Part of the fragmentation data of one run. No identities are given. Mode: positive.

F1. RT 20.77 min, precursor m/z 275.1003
BEGIN PEAKS
	57.073(2)
	145.952(2)
	183.169(3)
	187.000(4)
	187.029(4)
	188.009(3)
	188.982(4)
	215.033(2)
	229.115(2)
	229.154(2)
	245.187(3)
	257.189(3)
	257.209(17)
	275.103(100)
END PEAKS

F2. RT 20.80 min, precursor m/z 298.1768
BEGIN PEAKS
	161.057(3)
	161.102(3)
	253.122(15)
	266.022(4)
	281.056(9)
	282.051(100)
	298.174(4)
END PEAKS

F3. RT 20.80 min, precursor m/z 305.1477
BEGIN PEAKS
	159.122(11)
	189.126(32)
	205.156(15)
	217.062(100)
	217.142(36)
	259.133(13)
	259.174(19)
	259.208(19)
	259.231(11)
	269.194(17)
	287.186(11)
	287.200(16)
	287.215(19)
	287.235(25)
END PEAKS

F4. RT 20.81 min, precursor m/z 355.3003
BEGIN PEAKS
	60.058(22)
	73.051(8)
	196.123(6)
	219.180(9)
	266.999(100)
	267.078(7)
	267.202(15)
	281.038(10)
	281.057(8)
	297.178(10)
	299.181(5)
	309.159(21)
	335.136(11)
	337.272(8)
END PEAKS

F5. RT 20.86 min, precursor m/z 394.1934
BEGIN PEAKS
	123.115(4)
	136.052(100)
	214.051(5)
	216.052(5)
	218.134(16)
	261.165(13)
	279.047(10)
	292.097(8)
	300.181(86)
	306.149(5)
	321.090(6)
	336.129(5)
	376.213(4)
	377.264(52)
END PEAKS

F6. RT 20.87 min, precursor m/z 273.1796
BEGIN PEAKS
	105.035(16)
	141.079(16)
	163.150(14)
	167.055(14)
	167.067(17)
	167.139(15)
	185.126(22)
	190.983(22)
	197.136(15)
	207.113(12)
	237.172(12)
	255.036(17)
	255.171(23)
	255.203(100)
END PEAKS

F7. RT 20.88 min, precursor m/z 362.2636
BEGIN PEAKS
	57.071(4)
	145.043(24)
	232.084(53)
	245.105(8)
	250.088(16)
	253.204(24)
	274.151(25)
	288.165(100)
	298.199(9)
	317.245(18)
	321.104(18)
	344.171(19)
	344.227(56)
END PEAKS

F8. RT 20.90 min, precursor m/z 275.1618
BEGIN PEAKS
	158.973(21)
	160.993(18)
	183.168(25)
	187.169(13)
	188.013(20)
	188.984(19)
	190.031(13)
	217.153(15)
	229.011(24)
	229.163(17)
	234.015(17)
	257.205(30)
	257.221(33)
	275.160(100)
END PEAKS

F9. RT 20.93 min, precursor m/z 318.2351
BEGIN PEAKS
	113.060(4)
	160.115(2)
	169.097(1)
	254.198(23)
	255.215(3)
	271.182(3)
	271.214(2)
	272.210(16)
	272.261(1)
	277.225(1)
	300.198(4)
	301.161(2)
	301.226(2)
	318.239(100)
END PEAKS

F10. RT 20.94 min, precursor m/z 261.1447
BEGIN PEAKS
	91.055(4)
	105.035(20)
	145.062(12)
	145.075(5)
	173.011(13)
	215.138(5)
	217.143(19)
	218.143(100)
	219.157(18)
	219.933(4)
	219.977(6)
	220.158(84)
	243.137(6)
	261.148(31)
END PEAKS

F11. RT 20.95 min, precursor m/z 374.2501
BEGIN PEAKS
	73.047(5)
	113.062(3)
	141.091(6)
	158.099(8)
	268.003(22)
	269.000(17)
	270.000(29)
	271.977(5)
	312.163(4)
	357.062(5)
	358.069(100)
END PEAKS

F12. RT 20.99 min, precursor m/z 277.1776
BEGIN PEAKS
	75.028(7)
	91.055(3)
	117.075(22)
	135.076(3)
	137.063(4)
	149.081(3)
	165.053(12)
	165.072(3)
	193.119(6)
	217.141(77)
	219.156(45)
	221.118(84)
	231.168(3)
	277.180(100)
END PEAKS

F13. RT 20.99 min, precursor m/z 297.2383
BEGIN PEAKS
	149.130(3)
	261.218(5)
	265.019(5)
	279.232(34)
	281.048(100)
	297.241(12)
END PEAKS

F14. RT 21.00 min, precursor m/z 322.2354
BEGIN PEAKS
	57.071(16)
	151.096(40)
	158.975(52)
	188.020(49)
	188.986(36)
	213.125(34)
	213.142(19)
	234.016(27)
	245.158(78)
	273.146(17)
	276.119(20)
	305.176(26)
	305.263(62)
	322.233(100)
END PEAKS

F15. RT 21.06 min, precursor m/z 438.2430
BEGIN PEAKS
	115.037(14)
	147.108(4)
	175.111(4)
	192.136(3)
	200.126(10)
	248.149(4)
	255.080(3)
	278.211(72)
	305.095(6)
	306.203(34)
	324.219(100)
	420.227(9)
	420.241(14)
	438.244(32)
END PEAKS

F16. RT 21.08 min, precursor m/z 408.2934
BEGIN PEAKS
	113.056(9)
	113.063(19)
	131.068(53)
	171.097(19)
	189.110(32)
	275.191(12)
	320.212(13)
	326.090(10)
	333.223(10)
	362.174(10)
	367.118(10)
	391.260(45)
	391.286(25)
	408.293(100)
END PEAKS

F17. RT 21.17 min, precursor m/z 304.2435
BEGIN PEAKS
	111.113(22)
	113.066(17)
	119.089(13)
	185.156(12)
	199.167(21)
	213.149(100)
	213.169(15)
	235.102(11)
	244.919(14)
	251.180(25)
	256.273(37)
	259.182(11)
	259.202(30)
	286.217(29)
END PEAKS

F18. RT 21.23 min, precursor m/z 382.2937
BEGIN PEAKS
	60.058(36)
	216.062(60)
	277.066(74)
	279.027(47)
	290.079(30)
	292.097(62)
	321.081(42)
	321.107(100)
	324.231(64)
	336.092(65)
	341.202(54)
	341.224(33)
	347.261(33)
	364.235(56)
END PEAKS

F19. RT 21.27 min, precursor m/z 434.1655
BEGIN PEAKS
	207.033(8)
	223.066(65)
	230.168(12)
	281.055(41)
	297.077(28)
	346.205(38)
	346.220(15)
	355.075(8)
	381.158(5)
	414.063(100)
	434.164(34)
END PEAKS

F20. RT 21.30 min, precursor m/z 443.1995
BEGIN PEAKS
	105.070(19)
	119.086(100)
	309.152(8)
	355.179(5)
	425.196(18)
END PEAKS

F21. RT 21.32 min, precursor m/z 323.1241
BEGIN PEAKS
	133.024(3)
	193.065(29)
	221.098(4)
	231.074(4)
	233.059(6)
	235.158(6)
	235.179(3)
	249.087(3)
	259.075(15)
	267.146(8)
	277.087(100)
	305.246(6)
	323.128(5)
END PEAKS

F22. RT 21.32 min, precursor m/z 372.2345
BEGIN PEAKS
	73.048(6)
	266.998(17)
	267.999(40)
	282.051(4)
	355.067(3)
	356.071(100)
END PEAKS

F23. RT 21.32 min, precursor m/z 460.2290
BEGIN PEAKS
	91.055(3)
	105.068(5)
	105.080(3)
	111.046(5)
	119.087(100)
	129.053(7)
	135.079(3)
	231.115(5)
	309.123(5)
	309.143(4)
	415.210(4)
	443.193(21)
	443.212(45)
END PEAKS

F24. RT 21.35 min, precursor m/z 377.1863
BEGIN PEAKS
	118.087(6)
	124.109(14)
	163.068(10)
	184.132(100)
	216.060(5)
	216.070(5)
	256.148(8)
	277.067(6)
	279.053(5)
	292.094(4)
	316.175(68)
	321.090(11)
	324.018(8)
	336.129(6)
END PEAKS

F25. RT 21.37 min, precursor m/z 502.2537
BEGIN PEAKS
	60.058(100)
	119.086(46)
	225.099(30)
	348.177(11)
	373.181(11)
	401.180(9)
	410.135(6)
	410.202(9)
	411.129(18)
	415.122(6)
	428.189(9)
	429.219(12)
	457.229(22)
	484.238(22)
END PEAKS

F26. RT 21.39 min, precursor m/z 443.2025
BEGIN PEAKS
	119.085(100)
	133.068(5)
	307.124(6)
	355.180(7)
END PEAKS

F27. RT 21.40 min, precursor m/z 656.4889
BEGIN PEAKS
	57.036(29)
	81.072(14)
	99.080(40)
	101.100(8)
	115.080(7)
	117.089(11)
	157.120(100)
	157.142(4)
	159.141(6)
	175.129(16)
	215.158(15)
	215.170(14)
	273.200(8)
	639.479(13)
END PEAKS

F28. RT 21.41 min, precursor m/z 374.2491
BEGIN PEAKS
	73.047(6)
	267.998(15)
	268.994(21)
	270.000(36)
	282.130(7)
	286.167(17)
	286.184(6)
	312.152(9)
	314.204(5)
	328.189(7)
	356.070(6)
	356.924(5)
	358.070(100)
	374.249(8)
END PEAKS

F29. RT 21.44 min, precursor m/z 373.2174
BEGIN PEAKS
	73.048(7)
	203.093(9)
	267.003(9)
	268.000(4)
	268.997(39)
	283.045(5)
	285.170(24)
	311.145(6)
	315.201(5)
	357.065(100)
END PEAKS

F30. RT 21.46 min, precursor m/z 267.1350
BEGIN PEAKS
	105.032(5)
	147.083(5)
	151.030(6)
	189.091(6)
	207.175(18)
	219.142(50)
	220.160(7)
	221.158(46)
	235.170(5)
	247.170(24)
	249.128(25)
	249.176(6)
	249.187(8)
	267.138(100)
END PEAKS

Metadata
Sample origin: Aspergillus sydowii
Mass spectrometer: TripleTOF 5600
Run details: strain: EXF-12860; method: TripleTOF 5600+ positive, Phenyl-Hexyl nanoLC; material: culture supernatant; treatment: 1 M NaCl (optimal); time: 4 days
Title: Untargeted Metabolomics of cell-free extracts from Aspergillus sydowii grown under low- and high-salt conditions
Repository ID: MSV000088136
